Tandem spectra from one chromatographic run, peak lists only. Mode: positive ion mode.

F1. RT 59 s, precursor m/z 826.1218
188.069[31] | 205.098[12] | 206.102[5] | 209.079[7] | 622.029[100] | 623.032[12]

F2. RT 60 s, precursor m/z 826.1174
188.071[31] | 205.099[9] | 209.080[5] | 622.028[100] | 623.033[16] | 644.015[6]

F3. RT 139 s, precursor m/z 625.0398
477.990[5] | 540.006[12] | 558.017[4] | 622.029[100] | 623.032[18]

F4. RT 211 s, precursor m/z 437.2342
98.094[3] | 110.072[7] | 116.074[4] | 123.042[5] | 136.089[10] | 153.022[4] | 182.034[3] | 183.059[3] | 195.104[5] | 207.122[3] | 208.067[3] | 220.108[7] | 223.092[4] | 235.156[6] | 239.125[4] | 243.126[4] | 252.099[3] | 253.140[10] | 256.098[3] | 267.119[8] | 276.091[3] | 293.146[3] | 302.133[4] | 316.156[13] | 369.110[3] | 419.166[4] | 435.215[3] | 437.236[100]

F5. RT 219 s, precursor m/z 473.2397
114.102[6] | 123.082[5] | 139.006[5] | 145.029[12] | 177.054[100] | 178.059[11] | 203.059[5] | 260.114[13] | 271.116[5] | 343.116[11] | 473.239[45]

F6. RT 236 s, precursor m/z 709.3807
112.111[2] | 164.070[4] | 167.083[2] | 182.053[3] | 182.081[4] | 206.115[3] | 209.078[4] | 222.113[26] | 223.115[4] | 237.082[3] | 252.124[7] | 255.115[3] | 277.190[2] | 282.142[3] | 293.188[15] | 295.116[2] | 323.200[8] | 329.156[5] | 345.108[3] | 354.124[3] | 363.120[3] | 385.216[3] | 387.089[3] | 396.199[2] | 397.189[4] | 399.136[2] | 411.197[3] | 413.219[2] | 427.179[4] | 449.214[3] | 471.247[6] | 545.330[2] | 677.296[3] | 707.357[3] | 709.379[100]

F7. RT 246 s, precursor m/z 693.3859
123.042[3] | 137.056[2] | 197.074[2] | 205.135[2] | 206.119[40] | 207.123[3] | 209.079[4] | 211.095[2] | 220.135[2] | 222.116[4] | 251.144[2] | 252.126[7] | 277.192[19] | 278.194[3] | 293.184[2] | 305.184[2] | 321.127[2] | 323.141[3] | 323.196[10] | 329.154[2] | 335.143[2] | 345.142[3] | 355.137[2] | 371.173[2] | 373.137[2] | 385.123[2] | 385.193[2] | 415.190[2] | 419.181[2] | 471.245[2] | 488.275[2] | 545.334[3] | 676.373[2] | 691.368[10] | 693.385[100]

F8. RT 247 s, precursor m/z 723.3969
123.041[5] | 165.053[2] | 197.077[3] | 206.117[17] | 209.079[4] | 236.129[32] | 237.133[5] | 251.138[2] | 252.125[8] | 253.127[3] | 255.121[6] | 277.195[9] | 278.134[2] | 279.118[3] | 281.142[2] | 307.201[12] | 313.160[3] | 323.202[7] | 329.158[3] | 345.153[6] | 351.146[4] | 357.150[5] | 385.186[3] | 387.193[3] | 403.193[11] | 405.191[3] | 419.207[3] | 420.187[2] | 423.199[2] | 431.186[3] | 527.304[3] | 575.339[3] | 705.396[4] | 720.337[2] | 721.298[3] | 723.395[100]

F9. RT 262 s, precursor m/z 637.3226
343.166[38] | 344.174[100] | 345.177[23] | 469.257[19] | 470.260[6] | 512.240[14] | 513.242[4] | 637.323[40]

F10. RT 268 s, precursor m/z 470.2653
126.092[6] | 166.086[10] | 180.103[6] | 285.160[4] | 344.173[6] | 345.181[100] | 346.184[26] | 470.264[54]

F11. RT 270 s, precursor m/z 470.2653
126.092[6] | 166.086[10] | 285.161[6] | 344.172[8] | 345.182[100] | 346.184[23] | 470.264[55]

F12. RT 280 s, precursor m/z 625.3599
301.155[6] | 343.166[7] | 344.174[18] | 345.177[4] | 468.250[45] | 469.253[14] | 477.990[5] | 540.007[13] | 593.334[37] | 594.336[14] | 622.030[100] | 623.032[23]

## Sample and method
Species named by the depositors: Homo sapiens
Acquired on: maXis
Preparation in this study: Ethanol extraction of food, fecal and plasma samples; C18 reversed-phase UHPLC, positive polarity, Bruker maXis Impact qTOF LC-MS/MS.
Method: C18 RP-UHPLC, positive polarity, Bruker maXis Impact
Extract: ethanol
Data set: CIAO C18-LC-MS/MS Positive Polarity
